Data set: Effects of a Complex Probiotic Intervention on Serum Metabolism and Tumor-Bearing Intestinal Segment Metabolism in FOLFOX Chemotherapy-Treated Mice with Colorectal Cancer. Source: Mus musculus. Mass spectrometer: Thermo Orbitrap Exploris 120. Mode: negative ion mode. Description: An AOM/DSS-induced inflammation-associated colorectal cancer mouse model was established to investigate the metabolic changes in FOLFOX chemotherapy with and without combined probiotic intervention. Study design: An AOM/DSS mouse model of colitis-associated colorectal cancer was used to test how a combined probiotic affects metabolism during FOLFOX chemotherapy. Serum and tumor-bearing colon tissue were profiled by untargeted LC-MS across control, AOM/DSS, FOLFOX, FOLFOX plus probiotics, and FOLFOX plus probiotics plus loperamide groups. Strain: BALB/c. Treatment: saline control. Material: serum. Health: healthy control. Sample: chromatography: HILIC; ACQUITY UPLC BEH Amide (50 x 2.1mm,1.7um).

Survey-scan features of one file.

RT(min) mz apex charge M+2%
2.57 165.040 3.5e4 - -
2.57 179.038 3.2e4 - -
2.57 258.046 2.8e4 - -
2.58 119.034 3.6e5 - -
2.58 246.074 2.6e5 - -
2.58 322.060 2.0e5 - -
2.58 262.048 1.1e5 - -
2.58 299.081 1.1e5 - -
2.58 398.121 8.1e4 - -
2.58 340.032 6.0e4 - -
2.58 87.045 4.9e4 - -
2.58 204.063 4.4e4 - -
2.58 309.057 4.0e4 - -
2.58 165.068 3.3e4 - -
2.60 160.061 1.2e6 - -
2.60 249.048 4.6e5 1 -
2.60 432.249 1.2e5 - -
2.60 351.131 9.0e4 - -
2.60 216.086 7.0e4 - -
2.60 265.022 4.9e4 - -
2.60 262.092 3.3e4 - -
2.61 152.995 1.1e6 1 -
2.61 283.077 9.0e5 1 -
2.61 228.083 5.5e5 - -
2.61 385.160 4.0e5 1 -
2.61 330.166 3.5e5 - -
2.61 356.152 2.6e5 - -
2.61 327.191 1.9e5 - -
2.61 191.019 1.7e5 - -
2.61 342.158 1.6e5 - -
2.61 340.124 1.3e5 - -
2.61 278.087 1.1e5 - -
2.61 156.066 7.1e4 - -
2.61 201.064 4.6e4 - -
2.61 257.938 4.0e4 - -
2.61 113.035 4.0e4 - -
2.61 455.218 3.7e4 - -
2.61 377.155 3.0e4 - -
2.61 382.115 2.9e4 - -
2.61 217.052 2.8e4 - -
2.62 344.134 1.6e6 1 3
2.62 119.034 1.3e6 1 -
2.62 189.066 1.1e6 1 -
2.62 366.108 1.0e6 - -
2.62 103.040 6.0e5 - -
2.62 366.202 4.9e5 1 -
2.62 369.177 4.8e5 1 -
2.62 109.040 4.6e5 1 -
2.62 307.083 4.3e5 1 -
2.62 252.062 3.7e5 1 -
2.62 383.145 3.5e5 - -
2.62 288.075 3.1e5 1 -
2.62 212.090 3.0e5 - -
2.62 285.085 2.9e5 - -
2.62 293.207 2.8e5 - -
2.62 288.059 2.4e5 - -
2.62 102.038 2.3e5 - -
2.62 319.090 2.1e5 - -
2.62 214.108 2.0e5 - -
2.62 510.271 2.0e5 - -
2.62 277.073 1.5e5 - -
2.62 174.076 1.5e5 - -
2.62 365.088 1.2e5 - -
2.62 272.098 1.2e5 1 -
2.62 301.058 1.2e5 - -
2.62 306.086 1.1e5 - -
2.62 304.033 1.1e5 - -
2.62 241.038 1.0e5 - -
2.62 228.063 1.0e5 - -
2.62 225.064 9.7e4 - -
2.62 291.094 9.6e4 - -
2.62 398.265 9.6e4 - -
2.62 299.097 9.4e4 - -
2.62 175.097 9.1e4 - -
2.62 131.084 8.8e4 - -
2.62 294.178 8.4e4 - -
2.62 379.067 8.0e4 - -
2.62 158.081 7.9e4 - -
2.62 374.144 7.6e4 - -
2.62 217.061 7.2e4 - -
2.62 361.071 7.0e4 - -
2.62 215.108 6.8e4 - -
2.62 261.041 6.7e4 - -
2.62 204.079 6.4e4 - -
2.62 293.123 5.5e4 - -
2.62 208.118 5.4e4 - -
2.62 244.082 5.3e4 - -
2.62 208.028 4.9e4 - -
2.62 427.171 4.5e4 - -
2.62 323.040 4.4e4 - -
2.62 370.078 4.1e4 - -
2.62 157.025 3.8e4 - -
2.62 102.031 3.7e4 - -
2.62 333.121 3.6e4 - -
2.62 352.212 3.4e4 - -
2.62 118.014 3.4e4 - -
2.62 220.082 3.4e4 - -
2.62 213.185 3.0e4 - -
2.62 364.092 2.8e4 - -
2.62 380.099 2.3e4 - -
2.62 268.235 2.3e4 - -
2.63 310.150 1.9e5 - -
2.63 87.020 1.9e5 - -
2.63 333.058 1.7e5 - -
2.63 159.040 1.5e5 - -
2.63 200.092 1.3e5 - -
2.63 232.064 1.0e5 - -
2.63 71.014 8.3e4 - -
2.63 267.082 7.9e4 - -
2.63 234.998 7.7e4 - -
2.63 237.972 7.1e4 - -
2.63 306.048 6.1e4 - -
2.63 177.040 5.4e4 - -
2.63 286.964 4.7e4 - -
2.63 313.169 4.3e4 - -
2.63 335.078 3.6e4 - -
2.63 154.062 3.4e4 - -
2.63 172.957 3.1e4 - -
2.63 186.076 3.1e4 - -
2.63 214.832 3.0e4 - -
2.63 345.093 3.0e4 - -
2.63 131.071 2.5e4 - -
2.64 217.029 4.1e5 - -
2.64 283.029 3.2e5 - -
2.64 188.082 1.7e5 - -
2.64 235.083 1.2e5 - -
2.64 99.008 1.2e5 - -
2.64 209.066 9.5e4 - -
2.64 185.012 8.2e4 - -
2.64 410.146 7.8e4 - -
2.64 165.033 7.7e4 - -
2.64 190.050 7.5e4 - -
2.64 473.238 6.9e4 - -
2.64 247.165 6.4e4 - -
2.64 387.139 6.2e4 - -
2.64 263.057 5.7e4 - -
2.64 195.050 5.7e4 - -
2.64 269.087 5.6e4 - -
2.64 481.235 5.1e4 - -
2.64 359.118 5.1e4 - -
2.64 324.092 5.0e4 - -
2.64 253.056 3.5e4 - -
2.64 275.117 3.3e4 - -
2.64 199.010 3.2e4 - -
2.64 163.024 3.0e4 - -
2.64 163.006 2.8e4 - -
2.64 183.077 2.7e4 - -
2.64 165.019 2.6e4 - -
2.64 485.067 2.4e4 - -
2.65 281.098 8.0e5 1 -
2.65 176.092 7.2e5 1 -
2.65 398.165 5.4e5 - -
2.65 397.114 3.3e5 - -
2.65 193.035 2.6e5 - -
2.65 457.235 2.4e5 1 -
2.65 322.076 1.9e5 - -
2.65 303.080 1.9e5 - -
2.65 406.151 1.4e5 - -
2.65 428.176 1.2e5 - -
2.65 207.077 1.1e5 - -
2.65 254.079 8.8e4 - -
2.65 396.118 8.3e4 - -
2.65 282.032 7.3e4 - -
2.65 154.036 7.2e4 - -
2.65 251.078 5.6e4 - -
2.65 313.039 5.4e4 - -
2.65 321.080 4.5e4 - -
2.65 255.250 4.3e4 - -
2.65 205.052 3.9e4 - -
2.65 435.251 3.9e4 - -
2.66 635.282 2.8e5 - -
2.66 128.071 1.9e5 - -
2.66 336.134 1.9e5 - -
2.66 199.058 8.2e4 - -
2.66 143.991 5.9e4 - -
2.66 354.102 3.6e4 - -
2.66 279.159 3.1e4 - -
2.66 300.066 2.7e4 - -
2.66 191.055 2.4e4 - -
2.66 116.972 2.3e4 - -
2.67 245.042 2.7e5 - -
2.67 146.045 1.8e5 - -
2.67 247.039 8.6e4 - -
2.67 219.977 6.8e4 - -
2.67 303.071 6.7e4 - -
2.67 316.061 2.3e4 - -
2.69 272.061 8.8e5 1 -
2.69 234.975 1.8e5 - -
2.69 229.007 5.7e4 - -
2.69 258.046 2.7e4 - -
2.70 341.082 3.9e5 - -
2.70 299.072 2.4e5 1 -
2.70 311.222 9.5e4 - -
2.70 402.088 5.8e4 - -
2.70 148.970 3.7e4 - -
2.70 255.214 3.1e4 - -
2.70 254.014 3.0e4 - -
2.71 433.235 4.7e5 1 -
2.71 409.235 8.9e4 - -
2.71 171.040 5.7e4 - -
